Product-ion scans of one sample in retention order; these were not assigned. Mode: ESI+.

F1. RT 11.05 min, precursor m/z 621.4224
strong (>30%): 74.0970 183.1623
medium (5-30%): 147.1855 185.1592

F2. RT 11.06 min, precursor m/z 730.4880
strong (>30%): 74.0970 183.1623
medium (5-30%): 147.1856 185.1592
weak (<5%): 292.2289

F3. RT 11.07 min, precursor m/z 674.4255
strong (>30%): 74.0970 183.1622 216.9116
medium (5-30%): 147.1856 185.1596 303.3427
weak (<5%): 303.3101 321.7333 561.1470 581.4716

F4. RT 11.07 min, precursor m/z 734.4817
strong (>30%): 74.0970 183.1623 185.1592
medium (5-30%): 147.1855
weak (<5%): 142.1593 184.1657

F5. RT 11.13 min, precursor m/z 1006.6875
strong (>30%): 74.0970
medium (5-30%): 386.2730 459.3607
weak (<5%): 183.1628 216.9466 216.9732

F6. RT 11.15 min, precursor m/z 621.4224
strong (>30%): 74.0970 183.1623
medium (5-30%): 147.1855 185.1592

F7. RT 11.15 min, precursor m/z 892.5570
strong (>30%): 74.0970 183.1625
medium (5-30%): 147.1860 185.1591 216.7824 292.2287 303.3224 401.2931 403.2910
weak (<5%): 68.9178

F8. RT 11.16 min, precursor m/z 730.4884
strong (>30%): 74.0970 183.1624
medium (5-30%): 147.1857 185.1594 292.2282

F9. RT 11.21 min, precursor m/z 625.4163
strong (>30%): 74.0970
medium (5-30%): 147.1855 182.1538 183.1625 185.1591 218.0378
weak (<5%): 171.0145 303.3240

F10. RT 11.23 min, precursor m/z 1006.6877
strong (>30%): 74.0970
medium (5-30%): 216.9628 386.2712 459.3617

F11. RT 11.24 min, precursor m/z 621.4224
strong (>30%): 74.0970 183.1624
medium (5-30%): 147.1855 185.1593

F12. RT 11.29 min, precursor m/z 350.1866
strong (>30%): 74.0970 132.0553
medium (5-30%): 86.9397 96.0788 280.3165

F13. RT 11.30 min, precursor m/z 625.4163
strong (>30%): 74.0970 185.1594
medium (5-30%): 147.1857 183.1627 218.0267
weak (<5%): 75.1004 303.3344

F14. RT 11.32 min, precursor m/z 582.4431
strong (>30%): 74.0971 196.1696
medium (5-30%): 57.0706 213.1967
weak (<5%): 303.3183

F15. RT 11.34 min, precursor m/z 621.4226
strong (>30%): 74.0970 183.1624
medium (5-30%): 147.1855 185.1592

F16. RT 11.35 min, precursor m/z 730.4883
strong (>30%): 74.0970 183.1623
medium (5-30%): 147.1857 185.1592
weak (<5%): 292.2292 401.2921

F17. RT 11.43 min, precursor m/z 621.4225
strong (>30%): 74.0971 183.1624
medium (5-30%): 147.1860 185.1593 217.2022

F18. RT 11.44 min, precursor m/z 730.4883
strong (>30%): 74.0970 183.1624
medium (5-30%): 147.1857 185.1592 218.1691 292.2286
weak (<5%): 294.2248

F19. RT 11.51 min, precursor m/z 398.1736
strong (>30%): 357.1467
medium (5-30%): 74.0970 219.6108
weak (<5%): 88.3388 158.8179 184.6257 218.3569 219.7179 248.6161 258.6079

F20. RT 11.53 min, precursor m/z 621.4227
strong (>30%): 74.0970 183.1624
medium (5-30%): 147.1855 185.1589 218.8142
weak (<5%): 621.4138

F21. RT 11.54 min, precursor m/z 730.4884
strong (>30%): 74.0970 183.1624
medium (5-30%): 147.1858 185.1591
weak (<5%): 149.0726 231.1642 248.9618 549.1846 648.4449 692.7696

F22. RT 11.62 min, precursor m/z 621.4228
strong (>30%): 74.0970 183.1622 216.7948
medium (5-30%): 72.0658 76.9498 108.1221 130.0851 185.1597 303.3295 375.7499

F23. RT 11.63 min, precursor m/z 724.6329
strong (>30%): 443.3603 724.6323
medium (5-30%): 74.0970 303.3390 443.2940
weak (<5%): 216.2672 303.3047 448.3073

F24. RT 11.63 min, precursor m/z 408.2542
strong (>30%): 74.0970 335.1649
medium (5-30%): 57.0706
weak (<5%): 96.0788

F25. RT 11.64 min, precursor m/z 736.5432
strong (>30%): 74.0970
medium (5-30%): 57.0706 439.2017 495.2659 551.3263
weak (<5%): 383.1410

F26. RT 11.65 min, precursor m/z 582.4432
strong (>30%): 74.0970
medium (5-30%): 57.0707 303.3320 357.1472
weak (<5%): 439.4406

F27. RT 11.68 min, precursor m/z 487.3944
strong (>30%): 74.0970
medium (5-30%): 218.0208 303.3242 371.1615
weak (<5%): 58.9431 58.9471 159.9167 406.6896

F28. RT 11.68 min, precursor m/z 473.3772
strong (>30%): 74.0970
medium (5-30%): 57.0705 80.9484 357.1476

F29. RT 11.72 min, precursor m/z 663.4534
strong (>30%): 327.0780 383.1405 439.2030 495.2658 551.3279
medium (5-30%): 57.0706 607.3882
weak (<5%): 55.0281 663.4601

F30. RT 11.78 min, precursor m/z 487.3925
strong (>30%): 74.0970
medium (5-30%): 57.0706 80.9482 95.9566 211.9531 218.0135 371.1628
weak (<5%): 113.8863 303.3110

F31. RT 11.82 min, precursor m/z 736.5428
strong (>30%): 74.0970
medium (5-30%): 57.0706 439.2028 495.2656 551.3276
weak (<5%): 383.1405 607.3916

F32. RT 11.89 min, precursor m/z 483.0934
strong (>30%): 357.1470
medium (5-30%): 80.9483 303.3149 303.3533 398.1743
weak (<5%): 90.9772 133.0856 269.9078 348.2831

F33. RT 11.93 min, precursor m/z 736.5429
strong (>30%): 74.0971
medium (5-30%): 57.0707 357.1468 439.2027 495.2648
weak (<5%): 551.3270

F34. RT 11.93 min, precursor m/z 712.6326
strong (>30%): 431.3605 712.6328
medium (5-30%): 457.3764
weak (<5%): 74.0971 129.9879 178.1510 303.3192 446.7326 502.8963

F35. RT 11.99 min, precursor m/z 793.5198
strong (>30%): 74.0970 335.1653
medium (5-30%): 154.1225 303.3149 303.3493 357.1476 376.1897
weak (<5%): 64.9780 171.1491 189.9150

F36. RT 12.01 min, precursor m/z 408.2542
strong (>30%): 74.0971
medium (5-30%): 57.0706 96.0783 335.1646
weak (<5%): 55.0861 72.9951 74.9196 89.0603 148.1123 373.3989

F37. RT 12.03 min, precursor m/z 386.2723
strong (>30%): 74.0971
medium (5-30%): 57.0706

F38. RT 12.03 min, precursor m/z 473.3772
strong (>30%): 74.0970 357.1474
medium (5-30%): 57.0706 80.9484 217.8915 303.3388

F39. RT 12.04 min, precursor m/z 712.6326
strong (>30%): 431.3603 712.6310
medium (5-30%): 74.0969 93.9356 129.9873 303.3252 457.3734 488.2949 506.7694 630.5510

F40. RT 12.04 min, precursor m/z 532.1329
strong (>30%): 357.1472
medium (5-30%): 62.9825 74.0969 129.9874 265.2316
weak (<5%): 303.9186

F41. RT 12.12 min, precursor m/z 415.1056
strong (>30%): 357.1468
medium (5-30%): 80.9484

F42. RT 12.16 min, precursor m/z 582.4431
strong (>30%): 74.0970 237.0791
medium (5-30%): 57.0709 357.1475

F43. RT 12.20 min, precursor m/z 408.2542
strong (>30%): 74.0971
medium (5-30%): 53.0801 57.0707 72.8765 97.0381 101.9363 218.2589 240.9928 335.1651

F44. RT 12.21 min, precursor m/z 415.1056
strong (>30%): 357.1472
medium (5-30%): 80.9485
weak (<5%): 82.9454 303.3093 398.1780

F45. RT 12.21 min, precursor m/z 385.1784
strong (>30%): 385.1786
medium (5-30%): 111.8676 303.2986 303.3340
weak (<5%): 271.7467

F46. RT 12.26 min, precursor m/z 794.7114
strong (>30%): 513.4395 794.7116
medium (5-30%): 74.0971 335.1636
weak (<5%): 75.1002 92.0751 115.8790 271.2459 378.2756 436.3001

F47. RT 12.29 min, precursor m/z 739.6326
strong (>30%): 739.6417
medium (5-30%): 74.0970 303.3174 457.3752 458.3720
weak (<5%): 69.0151 145.0905 359.6559 478.3707

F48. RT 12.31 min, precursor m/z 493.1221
strong (>30%): 357.1469
medium (5-30%): 74.0970 398.1726 413.3232
weak (<5%): 90.9771 107.9113 149.8691

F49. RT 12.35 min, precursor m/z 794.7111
strong (>30%): 513.4399 794.7097
medium (5-30%): 74.0970 81.1100 701.5129
weak (<5%): 104.9622

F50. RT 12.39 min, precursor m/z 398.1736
strong (>30%): 357.1471
medium (5-30%): 73.9076 152.9957 199.2331 216.9339 216.9593 270.9293 303.3076 303.3415
weak (<5%): 394.7122

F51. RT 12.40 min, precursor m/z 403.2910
strong (>30%): 74.0970
medium (5-30%): 80.9484 82.9453 90.9771 119.9555 129.9876 183.1633 303.3348

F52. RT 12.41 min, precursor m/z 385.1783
strong (>30%): 385.1786
medium (5-30%): 52.9121 152.0760 267.2024 303.3055 303.3448
weak (<5%): 75.8867

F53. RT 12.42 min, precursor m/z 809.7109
strong (>30%): 809.7103
medium (5-30%): 74.0972 90.9774 129.9879 158.9647 226.9510 265.9622 371.1598 528.4377
weak (<5%): 730.1947

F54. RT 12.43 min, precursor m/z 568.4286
strong (>30%): 74.0970
medium (5-30%): 77.9323 90.9769 106.9775 129.9879 227.8122 303.3260

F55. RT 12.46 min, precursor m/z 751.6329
strong (>30%): 751.6339
medium (5-30%): 129.9877 303.3203 470.3618 472.3753
weak (<5%): 74.0971 366.9180 454.8796

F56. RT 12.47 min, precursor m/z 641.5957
strong (>30%): 641.5968
medium (5-30%): 74.0969 217.1880 217.2134 283.2625 284.2655 303.3145 346.3305

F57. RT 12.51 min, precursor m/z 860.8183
strong (>30%): 210.1852 242.2115
medium (5-30%): 74.0970 474.4279 506.4563

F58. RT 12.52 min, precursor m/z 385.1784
strong (>30%): 385.1794
medium (5-30%): 68.0806 303.3299

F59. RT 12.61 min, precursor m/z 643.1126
strong (>30%): 371.1632
medium (5-30%): 74.0970 90.9770 217.2080 217.2348 303.3403 439.1492
weak (<5%): 303.3052 462.8521 532.8680

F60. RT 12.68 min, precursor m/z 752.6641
strong (>30%): 471.3917 752.6625
medium (5-30%): 74.0968 80.9485 90.9772 129.9873 158.9638 216.9232 218.8314 226.9515

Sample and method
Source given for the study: environmental samples
Acquired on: Q Exactive HF
Study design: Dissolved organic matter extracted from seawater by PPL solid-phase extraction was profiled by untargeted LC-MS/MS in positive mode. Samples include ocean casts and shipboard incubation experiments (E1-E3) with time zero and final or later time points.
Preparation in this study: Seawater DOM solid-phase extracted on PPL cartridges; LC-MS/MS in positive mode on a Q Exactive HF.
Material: seawater dissolved organic matter
Extract: PPL solid-phase extraction
Setting: incubation experiment E3
Method: LC-MS/MS positive mode, Q Exactive HF
Data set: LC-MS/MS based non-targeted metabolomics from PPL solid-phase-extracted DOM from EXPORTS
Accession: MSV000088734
